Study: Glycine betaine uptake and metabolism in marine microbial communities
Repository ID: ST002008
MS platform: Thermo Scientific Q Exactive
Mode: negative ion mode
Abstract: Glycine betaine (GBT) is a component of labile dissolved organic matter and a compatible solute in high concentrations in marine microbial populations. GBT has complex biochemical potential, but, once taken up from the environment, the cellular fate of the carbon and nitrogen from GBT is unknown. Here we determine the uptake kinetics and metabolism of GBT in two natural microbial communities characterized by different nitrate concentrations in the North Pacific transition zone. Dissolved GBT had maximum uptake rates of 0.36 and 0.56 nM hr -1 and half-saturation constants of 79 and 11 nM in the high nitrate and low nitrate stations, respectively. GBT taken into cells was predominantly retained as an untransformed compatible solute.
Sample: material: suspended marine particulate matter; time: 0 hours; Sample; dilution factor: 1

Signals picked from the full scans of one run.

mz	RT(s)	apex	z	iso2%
69.0082	5	5.0e5	-	-
96.0079	5	4.4e5	-	-
99.0188	5	4.3e5	-	-
72.9919	5	4.0e5	-	-
87.0076	5	3.5e5	-	-
88.0028	5	3.4e5	-	-
96.9686	5	3.0e5	-	-
74.0235	5	2.3e5	-	-
76.9908	5	2.0e5	-	-
110.0236	5	1.7e5	-	-
112.0028	5	1.1e5	-	-
84.9500	5	1.0e5	-	-
68.9944	5	9.0e4	-	-
73.0157	6	5.7e5	-	-
96.9589	7	6.6e5	-	-
118.9172	7	6.0e5	-	-
311.1691	7	4.5e5	-	-
115.0389	8	1.8e5	-	-
146.0715	9	6.8e5	-	-
81.0446	9	6.8e5	-	-
96.0556	9	5.7e5	-	-
108.0556	9	4.4e5	-	-
93.0082	9	3.9e5	-	-
112.9981	9	3.6e5	-	-
60.8695	10	5.7e5	-	-
184.0068	10	3.8e5	-	-
112.9845	10	2.6e5	-	-
228.0710	10	2.6e5	-	-
336.3278	10	1.4e5	-	-
115.0025	11	4.8e5	-	-
117.0182	11	4.6e5	-	-
99.9246	11	4.0e5	-	-
85.0283	11	2.9e5	-	-
87.0188	11	1.6e5	-	-
128.0343	11	1.4e5	-	-
193.0502	11	1.3e5	-	-
228.0656	15	2.4e5	-	-
256.8464	15	1.8e5	-	-
129.0911	15	1.7e5	-	-
158.0074	15	5.6e5	-	-
210.0591	15	5.5e5	-	-
100.0393	15	4.4e5	-	-
164.0345	15	1.2e5	-	-
101.0345	17	1.6e5	-	-
101.0232	17	1.2e5	-	-
73.0283	18	4.5e5	-	-
72.0079	18	3.4e5	-	-
162.9593	18	1.8e5	-	-
144.0557	18	4.6e5	-	-
87.0439	18	4.2e5	-	-
175.0618	18	3.1e5	-	-
189.0775	18	3.0e5	-	-
177.0774	18	2.4e5	-	-
80.0105	18	2.2e5	-	-
228.0621	18	2.2e5	-	-
92.0494	18	1.3e5	-	-
91.0209	19	4.3e5	-	-
60.9794	19	2.7e5	-	-
154.0865	19	1.4e5	-	-
60.9666	20	7.2e5	-	-
61.0166	20	6.7e5	-	-
61.0037	21	3.7e5	-	-
61.0269	21	3.5e5	-	-
74.0235	21	1.6e5	-	-
76.9688	23	1.5e5	-	-
107.0433	25	4.7e5	-	-
228.0526	25	2.1e5	-	-
128.0343	25	1.7e5	-	-
61.0368	25	1.4e5	-	-
148.0507	26	5.0e5	-	-
61.0359	26	3.4e5	-	-
213.0736	26	2.9e5	-	-
114.0185	26	2.4e5	-	-
67.0290	26	2.2e5	-	-
108.0192	26	2.1e5	-	-
161.0825	26	2.0e5	-	-
116.0243	26	1.5e5	-	-
190.0729	26	1.4e5	-	-
125.0346	26	1.3e5	-	-
184.0622	26	1.3e5	-	-
239.1400	27	1.6e5	-	-
186.0780	28	5.6e5	-	-
163.0617	28	5.1e5	-	-
111.0553	28	4.9e5	-	-
68.0130	28	4.9e5	-	-
147.0667	28	4.4e5	-	-
138.0662	28	4.3e5	-	-
122.0349	28	4.1e5	-	-
110.0348	28	3.6e5	-	-
65.9973	28	3.0e5	-	-
173.0825	28	2.9e5	-	-
96.0556	28	2.5e5	-	-
162.0777	28	2.4e5	-	-
97.0396	28	2.3e5	-	-
149.0459	28	2.2e5	-	-
108.0556	28	2.2e5	-	-
121.0396	28	1.7e5	-	-
120.0556	29	6.6e5	-	-
133.0510	29	5.9e5	-	-
118.0400	29	4.3e5	-	-
135.0666	29	2.1e5	-	-
119.0604	29	1.6e5	-	-
214.0781	31	1.4e5	-	-
146.0714	32	3.0e5	-	-
210.0781	32	2.1e5	-	-
216.0887	32	1.7e5	-	-
188.0933	32	1.3e5	-	-
60.9570	33	2.6e5	-	-
228.0463	33	1.9e5	-	-
80.9156	33	1.2e5	-	-
178.9023	34	2.6e5	-	-
162.0665	35	3.4e5	-	-
311.1690	35	1.7e5	-	-
61.0271	36	2.8e5	-	-
61.0099	36	1.7e5	-	-
96.9589	36	1.6e5	-	-
166.9567	36	1.1e5	-	-
60.9667	36	7.2e5	-	-
61.0168	36	5.2e5	-	-
325.1845	37	1.3e5	-	-
115.0389	37	1.3e5	-	-
164.0345	37	1.2e5	-	-
194.9053	38	5.4e5	-	-
195.9053	38	9.6e4	-	-
256.8464	39	9.3e4	-	-
228.0382	40	1.8e5	-	-
92.0494	41	1.6e5	-	-
129.0546	41	1.0e5	-	-
61.0039	42	3.6e5	-	-
244.8747	42	1.9e5	-	-
122.9665	42	1.5e5	-	-
336.3277	43	1.1e5	-	-
96.9686	44	1.3e5	-	-
171.0668	45	7.4e5	-	-
99.0188	45	7.3e5	-	-
105.0446	45	7.2e5	-	-
123.0553	45	7.1e5	-	-
130.0400	45	7.0e5	-	-
159.0668	45	6.8e5	-	-
150.0664	45	6.7e5	-	-
147.0667	45	6.6e5	-	-
163.0617	45	6.6e5	-	-
186.0780	45	6.6e5	-	-
122.0348	45	6.4e5	-	-
110.0348	45	6.3e5	-	-
157.0511	45	6.2e5	-	-
138.0662	45	5.9e5	-	-
95.0239	45	5.5e5	-	-
124.0506	45	5.0e5	-	-
173.0824	45	4.2e5	-	-
65.9972	45	4.1e5	-	-
111.0189	45	2.0e5	-	-
228.0339	46	2.4e5	-	-
164.0345	46	1.5e5	-	-
102.0549	46	1.1e5	-	-
228.0301	51	2.2e5	-	-
92.0494	52	1.3e5	-	-
146.0238	52	8.3e4	-	-
87.0188	53	1.3e5	-	-
143.9147	53	1.1e5	-	-
141.0005	53	1.2e5	-	-
115.0390	54	1.0e5	-	-
61.0269	55	3.0e5	-	-
82.0286	56	6.8e5	-	-
99.0188	56	4.1e5	-	-
228.0268	57	2.0e5	-	-
112.9845	58	1.6e5	-	-
239.1399	58	1.3e5	-	-
325.1846	59	1.2e5	-	-
145.0511	61	6.3e5	-	-
121.0509	61	4.4e5	-	-
148.0507	61	3.1e5	-	-
147.0668	61	3.1e5	-	-
157.0511	61	2.8e5	-	-
118.0400	61	2.7e5	-	-
175.0619	61	2.0e5	-	-
60.9784	61	1.7e5	-	-
177.0775	61	1.5e5	-	-
154.0866	62	1.6e5	-	-
130.0401	63	2.5e5	-	-
186.0780	63	2.3e5	-	-
162.0665	63	1.9e5	-	-
144.0557	63	1.7e5	-	-
166.9567	63	9.4e4	-	-
61.0167	64	4.6e5	-	-
131.0353	64	2.3e5	-	-
150.0664	64	2.2e5	-	-
124.0506	64	2.1e5	-	-
228.0211	65	2.0e5	-	-
100.0029	67	1.1e5	-	-
60.9791	68	2.2e5	-	-
87.0076	70	1.2e5	-	-
239.1399	72	1.3e5	-	-
93.0334	73	4.8e5	-	-
61.0049	73	2.6e5	-	-
141.0005	73	1.9e5	-	-
92.0494	73	1.5e5	-	-
90.9702	73	1.1e5	-	-
210.0591	73	3.6e5	-	-
205.1594	73	2.6e5	-	-
